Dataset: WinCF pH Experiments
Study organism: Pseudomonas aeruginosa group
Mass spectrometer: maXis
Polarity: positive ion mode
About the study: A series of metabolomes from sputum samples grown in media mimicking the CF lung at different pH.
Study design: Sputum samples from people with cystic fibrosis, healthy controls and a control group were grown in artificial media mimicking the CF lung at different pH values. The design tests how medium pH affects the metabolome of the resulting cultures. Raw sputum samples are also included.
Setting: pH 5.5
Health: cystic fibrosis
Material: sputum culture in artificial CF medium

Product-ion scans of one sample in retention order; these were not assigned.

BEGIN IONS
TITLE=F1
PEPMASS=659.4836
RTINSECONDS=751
102.1275 129
131.0873 133
135.0818 129
185.0111 109
193.2056 121
199.1411 109
316.2750 140
329.2446 119
341.3011 206
347.2181 101
362.2752 101
412.1880 117
515.3644 103
591.4973 999
592.5001 463
593.5034 200
594.5110 105
613.4544 146
END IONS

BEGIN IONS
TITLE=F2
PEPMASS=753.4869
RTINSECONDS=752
157.9506 136
162.0768 112
181.0471 115
184.0631 156
191.0731 128
253.0691 705
271.0844 335
272.0894 138
291.2428 112
292.2383 138
301.2187 134
302.8008 132
311.2854 121
617.5106 999
618.5123 221
619.5122 195
619.6531 188
751.5640 117
END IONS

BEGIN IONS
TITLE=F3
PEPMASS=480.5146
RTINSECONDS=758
113.1339 252
148.9359 220
158.9665 268
172.1172 224
205.0866 240
209.1516 248
216.0231 224
216.9219 216
245.0643 216
245.1172 240
253.1141 288
259.1266 252
267.1193 228
293.1422 252
345.1800 272
352.9080 228
478.2122 264
480.5110 999
END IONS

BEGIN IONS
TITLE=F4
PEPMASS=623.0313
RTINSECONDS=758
122.9913 525
155.1824 405
216.9163 398
226.9531 473
263.0061 390
264.2669 999
274.9304 548
275.1545 466
276.1876 525
283.3189 466
328.9451 458
349.2414 466
360.9444 451
475.0573 420
486.3885 571
489.4533 413
603.4125 390
623.0276 878
END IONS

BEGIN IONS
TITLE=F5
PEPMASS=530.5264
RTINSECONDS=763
103.0473 145
104.9874 183
137.1362 133
173.0754 147
177.0149 164
207.0266 121
215.1210 150
247.2052 138
253.1422 150
256.2638 147
277.1725 138
285.1348 145
315.1794 140
360.0834 128
391.2881 166
490.4954 123
525.2840 123
530.5254 999
END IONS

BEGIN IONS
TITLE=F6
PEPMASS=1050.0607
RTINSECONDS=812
127.0787 99
129.0515 999
133.0540 60
160.0409 72
199.0878 124
208.1695 66
249.1481 85
350.9129 85
439.9656 103
504.2558 85
872.7703 60
877.4097 108
902.3014 99
921.3163 85
921.9500 62
932.7305 58
944.8015 85
944.9910 75
END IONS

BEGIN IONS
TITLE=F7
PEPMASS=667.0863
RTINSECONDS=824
158.9688 109
188.1494 82
392.8940 85
453.1630 101
466.8177 65
470.8117 94
507.0714 70
518.9208 75
542.9840 70
553.8065 73
558.4613 87
559.7256 96
581.9700 79
594.7662 72
616.7710 68
622.0246 999
623.0385 113
626.4349 82
END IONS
